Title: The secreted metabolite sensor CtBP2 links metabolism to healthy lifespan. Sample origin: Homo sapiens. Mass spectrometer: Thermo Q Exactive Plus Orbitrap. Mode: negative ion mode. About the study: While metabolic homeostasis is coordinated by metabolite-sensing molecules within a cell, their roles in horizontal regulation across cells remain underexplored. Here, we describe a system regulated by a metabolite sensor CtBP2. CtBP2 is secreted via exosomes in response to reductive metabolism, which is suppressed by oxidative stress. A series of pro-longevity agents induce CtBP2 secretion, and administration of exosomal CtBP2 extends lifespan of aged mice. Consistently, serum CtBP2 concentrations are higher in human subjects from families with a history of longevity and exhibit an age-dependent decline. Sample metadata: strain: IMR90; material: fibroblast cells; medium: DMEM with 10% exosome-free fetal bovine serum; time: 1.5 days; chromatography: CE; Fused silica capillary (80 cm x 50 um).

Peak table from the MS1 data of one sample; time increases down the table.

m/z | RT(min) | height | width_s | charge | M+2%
356.387 | 8.94 | 3.1e4 | 5 | 3 | -
584.072 | 8.94 | 2.6e4 | 5 | 2 | -
633.061 | 8.94 | 1.4e4 | 5 | 2 | -
176.936 | 8.94 | 4.1e4 | 8 | - | -
267.038 | 8.94 | 2.7e4 | 5 | - | -
267.289 | 8.94 | 1.2e4 | 3 | - | -
216.928 | 8.94 | 1.1e4 | 62 | - | -
108.996 | 8.96 | 3.6e4 | 2 | - | -
233.078 | 8.96 | 7.8e3 | 5 | - | -
231.027 | 8.97 | 1.1e4 | 5 | - | -
76.970 | 8.98 | 1.9e4 | 4 | - | -
75.561 | 8.99 | 1.9e4 | 2 | - | -
243.160 | 8.99 | 5.2e3 | 4 | 1 | -
108.996 | 9.00 | 3.9e4 | 4 | - | -
354.061 | 9.00 | 5.6e3 | 4 | - | -
259.022 | 9.02 | 3.2e4 | 6 | 1 | -
108.996 | 9.03 | 4.3e4 | 6 | - | -
176.936 | 9.03 | 4.3e4 | 3 | - | -
76.970 | 9.03 | 2.0e4 | 4 | - | -
75.561 | 9.03 | 1.8e4 | 3 | - | -
96.960 | 9.03 | 8.1e3 | 3 | - | -
356.999 | 9.03 | 8.1e3 | 6 | 1 | -
424.965 | 9.03 | 6.2e3 | 5 | - | -
442.017 | 9.04 | 1.8e5 | 5 | 1 | 3
174.947 | 9.04 | 5.2e4 | 12 | - | -
539.993 | 9.04 | 4.4e4 | 5 | 1 | 3
220.505 | 9.04 | 4.0e4 | 5 | - | -
229.012 | 9.04 | 2.8e4 | 5 | 1 | -
362.050 | 9.04 | 2.5e4 | 5 | 1 | -
637.970 | 9.04 | 2.3e4 | 5 | - | -
326.988 | 9.04 | 8.2e3 | 4 | - | -
176.936 | 9.06 | 4.1e4 | 5 | - | -
75.561 | 9.06 | 1.8e4 | 3 | - | -
735.947 | 9.06 | 1.1e4 | 5 | - | -
382.550 | 9.07 | 3.7e4 | 5 | 2 | -
254.698 | 9.07 | 1.3e4 | 6 | - | -
610.113 | 9.07 | 1.1e4 | 5 | 1 | -
417.016 | 9.07 | 9.3e3 | 5 | 2 | -
766.108 | 9.07 | 9.3e3 | 6 | 1 | -
383.076 | 9.07 | 7.3e3 | 5 | - | -
73.029 | 9.07 | 1.2e4 | 3 | - | -
304.553 | 9.07 | 7.7e3 | 5 | - | -
261.038 | 9.10 | 8.8e3 | 5 | - | -
275.088 | 9.11 | 2.6e4 | 5 | 1 | -
94.981 | 9.12 | 5.4e4 | 9 | - | -
304.061 | 9.12 | 8.0e3 | 5 | - | -
141.017 | 9.13 | 9.7e3 | 3 | - | -
108.996 | 9.13 | 3.6e4 | 6 | - | -
75.562 | 9.13 | 1.8e4 | 7 | - | -
233.078 | 9.14 | 5.7e4 | 5 | 1 | -
331.055 | 9.14 | 7.1e3 | 6 | - | -
89.024 | 9.15 | 1.5e5 | 2 | - | -
176.936 | 9.19 | 4.1e4 | 4 | - | -
158.925 | 9.20 | 1.1e4 | 23 | - | -
80.963 | 9.21 | 6.4e3 | 13 | - | -
259.022 | 9.23 | 3.5e4 | 7 | - | -
171.041 | 9.23 | 9.7e3 | 5 | - | -
287.028 | 9.23 | 8.7e3 | 4 | - | -
98.974 | 9.23 | 8.6e3 | 29 | - | -
134.047 | 9.23 | 7.9e3 | 3 | - | -
454.976 | 9.23 | 5.2e3 | 9 | - | -
186.045 | 9.24 | 4.2e4 | 4 | 1 | 31
189.051 | 9.24 | 1.4e4 | 5 | - | -
188.004 | 9.24 | 4.9e3 | 6 | - | -
208.983 | 9.25 | 1.1e4 | 7 | - | -
808.063 | 9.25 | 1.0e4 | 6 | - | -
87.009 | 9.26 | 2.6e4 | 5 | - | -
201.038 | 9.26 | 1.0e4 | 4 | - | -
346.055 | 9.27 | 2.2e5 | 3 | 1 | 1
187.042 | 9.27 | 2.2e5 | 5 | 1 | -
187.001 | 9.27 | 1.4e5 | 6 | - | -
212.507 | 9.27 | 9.8e4 | 3 | - | -
710.045 | 9.27 | 8.9e4 | 6 | 1 | -
186.045 | 9.27 | 5.0e4 | 3 | - | -
134.047 | 9.27 | 3.9e4 | 3 | - | -
951.030 | 9.27 | 1.8e4 | 2 | - | -
179.056 | 9.27 | 1.3e4 | 5 | - | -
71.014 | 9.27 | 1.2e4 | 6 | - | -
213.009 | 9.27 | 9.9e3 | 3 | - | -
1049.005 | 9.27 | 7.5e3 | 3 | - | -
621.975 | 9.28 | 1.6e5 | 3 | 1 | 5
719.952 | 9.28 | 6.2e4 | 4 | 1 | 6
290.967 | 9.28 | 5.8e4 | 3 | - | -
853.052 | 9.28 | 4.6e4 | 3 | 1 | -
427.019 | 9.28 | 2.7e4 | 3 | - | -
817.929 | 9.28 | 2.0e4 | 4 | - | -
85.029 | 9.28 | 1.6e4 | 3 | - | -
545.980 | 9.28 | 1.0e4 | 4 | - | -
643.957 | 9.28 | 5.7e3 | 3 | - | -
174.947 | 9.32 | 4.6e4 | 5 | - | -
176.936 | 9.32 | 4.5e4 | 7 | - | -
75.561 | 9.32 | 1.9e4 | 8 | - | -
73.029 | 9.32 | 1.8e4 | 3 | - | -
158.925 | 9.32 | 1.2e4 | 4 | - | -
94.981 | 9.32 | 5.4e4 | 6 | - | -
76.970 | 9.32 | 1.8e4 | 3 | - | -
380.543 | 9.32 | 1.8e4 | 4 | 2 | -
154.947 | 9.32 | 4.9e3 | 9 | - | -
326.988 | 9.33 | 2.1e4 | 5 | - | -
424.965 | 9.33 | 1.9e4 | 5 | 1 | -
522.942 | 9.33 | 8.6e3 | 5 | - | -
534.076 | 9.34 | 5.9e3 | 6 | - | -
229.012 | 9.35 | 5.9e4 | 4 | 1 | -
89.024 | 9.35 | 3.6e4 | 5 | - | -
98.974 | 9.35 | 7.8e3 | 5 | - | -
357.070 | 9.35 | 4.9e3 | 5 | - | -
76.970 | 9.38 | 1.8e4 | 7 | - | -
174.947 | 9.39 | 4.5e4 | 6 | - | -
108.996 | 9.39 | 4.2e4 | 6 | - | -
359.989 | 9.39 | 2.9e4 | 5 | 1 | -
73.029 | 9.39 | 1.6e4 | 44 | - | -
192.337 | 9.39 | 1.5e4 | 5 | 3 | -
402.994 | 9.39 | 1.3e5 | 5 | 1 | 2
200.994 | 9.39 | 5.0e4 | 4 | 1 | -
323.028 | 9.39 | 4.0e4 | 5 | 1 | -
774.981 | 9.39 | 3.1e4 | 5 | 1 | 8
113.024 | 9.39 | 1.4e4 | 5 | - | -
267.507 | 9.39 | 8.7e3 | 4 | 2 | -
201.495 | 9.39 | 5.1e3 | 3 | 2 | -
677.003 | 9.40 | 4.8e4 | 5 | 1 | 7
175.025 | 9.40 | 1.6e4 | 5 | - | -
872.958 | 9.40 | 8.2e3 | 4 | 1 | -
970.936 | 9.40 | 6.8e3 | 4 | 1 | -
601.008 | 9.40 | 5.7e3 | 5 | - | -
698.985 | 9.41 | 5.0e3 | 4 | - | -
98.974 | 9.42 | 7.6e3 | 3 | - | -
108.996 | 9.44 | 4.0e4 | 7 | - | -
219.062 | 9.45 | 1.8e4 | 4 | 1 | -
176.936 | 9.47 | 4.6e4 | 9 | - | -
174.947 | 9.47 | 4.1e4 | 4 | - | -
75.561 | 9.47 | 1.9e4 | 4 | - | -
76.970 | 9.47 | 1.8e4 | 9 | - | -
158.925 | 9.47 | 1.3e4 | 11 | - | -
230.103 | 9.47 | 6.5e3 | 4 | - | -
684.830 | 9.47 | 6.1e3 | 15 | - | -
196.951 | 9.47 | 5.8e3 | 36 | - | -
390.900 | 9.48 | 7.6e4 | 21 | - | -
414.845 | 9.48 | 6.9e3 | 11 | - | -
254.913 | 9.48 | 6.1e3 | 14 | - | -
296.044 | 9.48 | 5.7e3 | 5 | - | -
488.877 | 9.49 | 3.8e4 | 19 | - | -
610.799 | 9.49 | 3.2e4 | 12 | - | -
512.822 | 9.49 | 2.4e4 | 11 | - | -
334.879 | 9.49 | 1.7e4 | 13 | 1 | -
510.859 | 9.50 | 6.5e3 | 19 | - | -
352.890 | 9.50 | 6.1e3 | 12 | - | -
806.753 | 9.50 | 5.1e3 | 8 | - | -
342.516 | 9.51 | 6.8e3 | 5 | - | -
586.854 | 9.52 | 2.1e4 | 12 | - | -
75.561 | 9.52 | 1.9e4 | 5 | - | -
96.960 | 9.52 | 9.6e3 | 2 | - | -
432.856 | 9.52 | 8.8e3 | 12 | - | -
108.996 | 9.53 | 3.8e4 | 3 | - | -
201.017 | 9.55 | 7.0e3 | 5 | - | -
261.073 | 9.56 | 4.2e4 | 5 | 1 | -
411.073 | 9.56 | 5.5e3 | 4 | 2 | -
98.974 | 9.57 | 9.3e3 | 16 | - | -
80.963 | 9.57 | 5.7e3 | 17 | - | -
158.925 | 9.58 | 1.0e4 | 10 | - | -
359.049 | 9.58 | 8.1e3 | 5 | - | -
371.538 | 9.58 | 1.8e5 | 5 | 2 | -
744.083 | 9.58 | 6.6e4 | 5 | 1 | 6
108.996 | 9.58 | 3.6e4 | 4 | - | -
842.062 | 9.58 | 1.4e4 | 5 | 1 | -
940.037 | 9.58 | 5.5e3 | 5 | 1 | -
75.561 | 9.59 | 1.8e4 | 9 | - | -
420.526 | 9.59 | 5.5e3 | 5 | - | -
220.505 | 9.61 | 1.8e4 | 3 | - | -
96.960 | 9.61 | 6.4e3 | 2 | - | -
320.461 | 9.61 | 5.5e3 | 10 | - | -
76.970 | 9.64 | 1.7e4 | 2 | - | -
913.891 | 9.64 | 1.3e4 | 9 | 1 | -
301.483 | 9.64 | 8.3e3 | 8 | 2 | -
80.963 | 9.64 | 6.6e3 | 3 | - | -
767.427 | 9.65 | 6.0e3 | 6 | 2 | -
717.936 | 9.67 | 1.5e5 | 7 | 1 | 4
220.505 | 9.67 | 4.4e4 | 4 | - | -
362.050 | 9.67 | 3.3e4 | 6 | 1 | -
570.971 | 9.67 | 2.8e4 | 4 | 1 | -
832.466 | 9.67 | 2.7e4 | 4 | 1 | -
783.479 | 9.67 | 2.1e4 | 4 | 1 | -
620.461 | 9.67 | 1.7e4 | 5 | - | -
641.941 | 9.67 | 1.2e4 | 8 | 1 | -
669.449 | 9.67 | 1.2e4 | 6 | 2 | -
718.437 | 9.67 | 1.0e4 | 4 | - | -
979.433 | 9.67 | 8.6e3 | 5 | 1 | -
783.980 | 9.67 | 7.0e3 | 4 | 2 | -
79.773 | 9.67 | 5.3e3 | 5 | - | -
271.473 | 9.67 | 5.3e3 | 7 | 2 | -
463.986 | 9.67 | 5.3e3 | 7 | 1 | -
221.006 | 9.67 | 5.1e3 | 6 | - | -
630.951 | 9.67 | 5.0e3 | 5 | - | -
668.948 | 9.68 | 4.6e4 | 6 | 1 | -
260.989 | 9.68 | 4.3e4 | 5 | 2 | -
766.926 | 9.68 | 2.2e4 | 6 | - | -
881.456 | 9.68 | 1.7e4 | 4 | 2 | -
930.444 | 9.68 | 1.4e4 | 5 | 1 | -
543.965 | 9.68 | 1.2e4 | 7 | 1 | -
832.968 | 9.68 | 1.2e4 | 4 | 1 | -
443.014 | 9.68 | 1.2e4 | 6 | - | -
571.473 | 9.68 | 8.4e3 | 5 | - | -
864.903 | 9.68 | 7.9e3 | 7 | - | -
555.994 | 9.68 | 6.0e3 | 8 | 1 | -
1044.974 | 9.68 | 5.8e3 | 4 | 1 | -
739.918 | 9.68 | 5.3e3 | 6 | - | -
1028.421 | 9.68 | 5.0e3 | 6 | 1 | -
815.913 | 9.69 | 2.8e4 | 8 | 1 | 7
78.960 | 9.69 | 6.8e3 | 8 | - | -
322.044 | 9.69 | 6.1e3 | 5 | - | -
200.502 | 9.69 | 6.0e3 | 4 | - | -
930.945 | 9.69 | 5.7e3 | 4 | 2 | -
499.987 | 9.70 | 1.1e4 | 5 | 1 | -
597.964 | 9.70 | 5.1e3 | 4 | - | -
402.010 | 9.70 | 5.3e4 | 5 | 1 | 2
78.957 | 9.70 | 9.5e3 | 4 | - | -
388.064 | 9.70 | 7.4e3 | 5 | 1 | -
246.017 | 9.71 | 5.3e3 | 17 | - | -
158.925 | 9.73 | 1.0e4 | 8 | - | -
94.981 | 9.74 | 5.2e4 | 5 | - | -
76.970 | 9.74 | 1.8e4 | 4 | - | -
75.561 | 9.74 | 1.8e4 | 10 | - | -
488.876 | 9.75 | 3.2e4 | 6 | - | -
98.974 | 9.75 | 8.0e3 | 5 | - | -
432.856 | 9.75 | 7.5e3 | 6 | - | -
352.890 | 9.75 | 5.4e3 | 7 | - | -
414.845 | 9.76 | 5.6e3 | 7 | - | -
610.799 | 9.77 | 2.6e4 | 5 | 1 | 6
512.822 | 9.77 | 2.2e4 | 6 | 1 | -
257.078 | 9.77 | 1.2e4 | 5 | 1 | -
236.902 | 9.77 | 1.1e4 | 6 | - | -
412.882 | 9.77 | 6.0e3 | 6 | - | -
510.859 | 9.77 | 5.5e3 | 5 | - | -
94.981 | 9.77 | 5.1e4 | 2 | - | -
586.854 | 9.77 | 1.6e4 | 5 | - | -
334.879 | 9.77 | 1.4e4 | 6 | - | -
76.970 | 9.78 | 1.8e4 | 4 | - | -
124.991 | 9.80 | 6.1e3 | 4 | - | -
598.948 | 9.81 | 1.7e4 | 5 | 1 | -
995.873 | 9.81 | 5.0e3 | 4 | - | -
96.961 | 9.81 | 4.9e3 | 3 | - | -
500.971 | 9.82 | 3.0e4 | 5 | 1 | -
897.896 | 9.82 | 8.4e3 | 5 | 1 | -
848.908 | 9.83 | 5.6e3 | 7 | - | -
402.994 | 9.83 | 1.3e5 | 6 | 1 | 3
200.993 | 9.84 | 1.9e4 | 4 | - | -
323.028 | 9.84 | 1.6e4 | 5 | 1 | -
750.931 | 9.84 | 1.0e4 | 6 | - | -
359.989 | 9.84 | 5.1e3 | 6 | - | -
158.925 | 9.85 | 2.2e4 | 3 | - | -
701.941 | 9.86 | 2.2e5 | 11 | 1 | -
77.996 | 9.86 | 8.4e3 | 6 | - | -
80.963 | 9.86 | 8.1e3 | 9 | - | -
134.047 | 9.86 | 5.0e3 | 4 | - | -
723.923 | 9.87 | 8.3e3 | 6 | - | -
1004.930 | 9.87 | 7.7e3 | 4 | - | -
800.921 | 9.87 | 6.4e3 | 7 | - | -
603.938 | 9.87 | 5.4e3 | 5 | - | -
489.993 | 9.88 | 1.3e4 | 8 | - | -
955.441 | 9.89 | 3.4e4 | 8 | - | -
625.946 | 9.89 | 1.9e4 | 10 | - | -
112.556 | 9.89 | 9.2e3 | 4 | - | -
89.833 | 9.89 | 6.2e3 | 3 | - | -
158.924 | 9.90 | 4.3e4 | 3 | - | -
253.993 | 9.90 | 9.4e3 | 3 | - | -
603.989 | 9.90 | 6.8e3 | 5 | - | -
606.972 | 9.90 | 6.7e3 | 8 | - | -
868.955 | 9.90 | 5.7e3 | 3 | - | -
426.034 | 9.90 | 1.6e4 | 7 | - | -
134.047 | 9.90 | 9.3e3 | 3 | - | -
238.890 | 9.90 | 5.5e3 | 4 | - | -
252.450 | 9.90 | 5.2e3 | 5 | - | -
955.942 | 9.91 | 1.6e4 | 7 | - | -
770.974 | 9.91 | 9.9e3 | 5 | - | -
77.996 | 9.91 | 6.9e3 | 2 | - | -
216.087 | 9.91 | 5.5e3 | 4 | - | -
763.232 | 9.91 | 5.4e3 | 4 | - | -
509.997 | 9.91 | 5.2e3 | 4 | - | -
516.972 | 9.92 | 2.7e4 | 5 | 2 | -
75.561 | 9.92 | 1.4e4 | 3 | - | -
858.967 | 9.92 | 1.3e4 | 4 | - | -
89.833 | 9.92 | 1.3e4 | 3 | - | -
587.978 | 9.92 | 1.1e4 | 7 | - | -
675.985 | 9.92 | 1.0e4 | 5 | - | -
683.009 | 9.92 | 8.5e3 | 12 | - | -
322.003 | 9.92 | 8.2e3 | 6 | - | -
271.464 | 9.92 | 6.8e3 | 5 | - | -
392.903 | 9.92 | 6.4e3 | 7 | - | -
819.965 | 9.92 | 6.3e3 | 5 | - | -
682.014 | 9.93 | 8.4e4 | 8 | 1 | -
427.019 | 9.93 | 7.0e4 | 6 | - | -
158.924 | 9.93 | 6.3e4 | 4 | - | -
759.988 | 9.93 | 3.8e4 | 5 | 2 | -
126.499 | 9.93 | 2.3e4 | 5 | - | -
1045.643 | 9.93 | 1.5e4 | 3 | - | -
106.507 | 9.93 | 1.2e4 | 6 | - | -
778.460 | 9.93 | 9.4e3 | 5 | - | -
827.448 | 9.93 | 8.7e3 | 3 | - | -
95.276 | 9.93 | 8.1e3 | 5 | - | -
408.011 | 9.93 | 8.0e3 | 4 | - | -
339.199 | 9.93 | 6.6e3 | 8 | - | -
857.463 | 9.94 | 2.2e5 | 6 | 1 | -
1013.486 | 9.94 | 1.4e5 | 4 | 2 | -
808.975 | 9.94 | 1.2e5 | 5 | 1 | -
759.486 | 9.94 | 1.1e5 | 4 | 1 | -
906.452 | 9.94 | 9.5e4 | 7 | 1 | -
112.556 | 9.94 | 2.3e4 | 4 | - | -
80.963 | 9.94 | 2.0e4 | 6 | - | -
819.464 | 9.94 | 1.4e4 | 6 | - | -
300.484 | 9.94 | 1.4e4 | 5 | - | -
293.486 | 9.94 | 1.3e4 | 7 | - | -
524.961 | 9.94 | 1.2e4 | 6 | - | -
868.454 | 9.94 | 1.2e4 | 5 | - | -
703.946 | 9.94 | 1.1e4 | 11 | - | -
158.921 | 9.94 | 1.1e4 | 6 | - | -
134.047 | 9.94 | 9.6e3 | 3 | - | -
408.004 | 9.94 | 9.0e3 | 5 | - | -
297.152 | 9.94 | 6.1e3 | 6 | - | -
157.123 | 9.94 | 6.0e3 | 4 | - | -
370.933 | 9.94 | 5.8e3 | 5 | - | -
138.675 | 9.94 | 5.0e3 | 5 | - | -
857.965 | 9.95 | 8.6e4 | 6 | 2 | -
527.970 | 9.95 | 3.7e4 | 8 | - | -
565.961 | 9.95 | 1.7e4 | 3 | - | -
263.475 | 9.95 | 1.4e4 | 9 | - | -
75.561 | 9.95 | 1.3e4 | 3 | - | -
328.037 | 9.95 | 8.7e3 | 3 | - | -
543.944 | 9.95 | 8.4e3 | 6 | - | -
573.950 | 9.95 | 7.6e3 | 8 | - | -
301.474 | 9.95 | 6.9e3 | 6 | - | -
717.990 | 9.95 | 5.3e3 | 6 | - | -
906.953 | 9.96 | 3.6e4 | 7 | 1 | -
770.474 | 9.96 | 1.8e4 | 4 | - | -
956.444 | 9.96 | 1.1e4 | 9 | - | -
71.909 | 9.96 | 7.4e3 | 3 | - | -
166.066 | 9.96 | 6.6e3 | 56 | - | -
176.936 | 9.97 | 2.9e4 | 4 | - | -
1004.429 | 9.97 | 1.4e4 | 3 | - | -
312.463 | 9.97 | 7.4e3 | 11 | - | -
799.919 | 9.98 | 4.0e4 | 4 | 1 | -
77.996 | 9.98 | 8.2e3 | 4 | - | -
897.897 | 9.99 | 1.0e4 | 3 | - | -
305.045 | 10.01 | 4.8e4 | 5 | - | -
403.021 | 10.01 | 6.1e3 | 4 | - | -
181.072 | 10.02 | 1.0e4 | 23 | - | -
500.998 | 10.02 | 8.0e3 | 4 | - | -
296.978 | 10.02 | 7.3e3 | 4 | - | -
194.946 | 10.03 | 2.8e5 | 21 | - | -
390.900 | 10.03 | 7.2e4 | 19 | - | -
334.879 | 10.03 | 1.5e4 | 18 | - | -
199.001 | 10.03 | 1.4e4 | 4 | - | -
141.017 | 10.03 | 1.4e4 | 81 | - | -
314.905 | 10.03 | 7.3e3 | 15 | - | -
306.049 | 10.03 | 6.5e3 | 7 | - | -
414.845 | 10.04 | 7.1e3 | 15 | - | -
196.950 | 10.04 | 5.6e3 | 15 | - | -
216.928 | 10.06 | 9.5e3 | 20 | - | -
608.836 | 10.06 | 5.4e3 | 15 | - | -
108.996 | 10.07 | 4.2e4 | 4 | - | -
174.947 | 10.08 | 4.3e4 | 4 | - | -
488.877 | 10.08 | 3.5e4 | 17 | - | -
292.923 | 10.09 | 1.5e5 | 20 | - | -
236.902 | 10.09 | 9.5e3 | 15 | - | -
98.974 | 10.09 | 8.8e3 | 11 | - | -
586.854 | 10.09 | 2.1e4 | 14 | - | -
75.561 | 10.09 | 1.9e4 | 7 | - | -
76.970 | 10.09 | 1.9e4 | 11 | - | -
133.992 | 10.10 | 2.2e4 | 4 | - | -
231.968 | 10.10 | 1.5e4 | 5 | - | -
412.882 | 10.10 | 8.6e3 | 17 | - | -
108.996 | 10.12 | 4.0e4 | 4 | - | -
94.981 | 10.13 | 5.3e4 | 12 | - | -
254.913 | 10.13 | 5.7e3 | 14 | - | -
432.856 | 10.14 | 9.4e3 | 15 | - | -
610.799 | 10.15 | 3.6e4 | 14 | 1 | 6
352.890 | 10.15 | 5.4e3 | 14 | - | -
480.982 | 10.16 | 4.0e4 | 6 | - | -
512.822 | 10.16 | 2.3e4 | 16 | 1 | -
676.935 | 10.16 | 6.5e3 | 5 | - | -
75.561 | 10.17 | 1.9e4 | 18 | - | -
578.958 | 10.17 | 1.4e4 | 6 | 1 | -
401.015 | 10.17 | 1.4e4 | 5 | 1 | -
239.987 | 10.17 | 8.0e3 | 5 | - | -
510.858 | 10.17 | 6.9e3 | 15 | - | -
108.996 | 10.19 | 4.0e4 | 4 | - | -
427.015 | 10.19 | 5.4e3 | 4 | - | -
231.062 | 10.20 | 5.1e4 | 5 | 1 | -
329.039 | 10.20 | 1.0e4 | 4 | - | -
98.974 | 10.20 | 7.7e3 | 23 | - | -
524.992 | 10.20 | 5.1e3 | 4 | - | -
76.970 | 10.21 | 2.0e4 | 5 | - | -
154.947 | 10.21 | 5.2e3 | 23 | - | -
174.947 | 10.23 | 4.2e4 | 9 | - | -
555.994 | 10.23 | 6.1e3 | 3 | - | -
343.020 | 10.24 | 2.7e4 | 4 | 1 | -
562.913 | 10.24 | 1.8e4 | 5 | 1 | -
440.996 | 10.24 | 1.8e4 | 3 | 1 | -
660.890 | 10.24 | 7.8e3 | 5 | - | -
684.831 | 10.24 | 6.9e3 | 17 | - | -
268.983 | 10.25 | 9.6e4 | 5 | 1 | 3
366.960 | 10.25 | 7.0e4 | 5 | 1 | 3
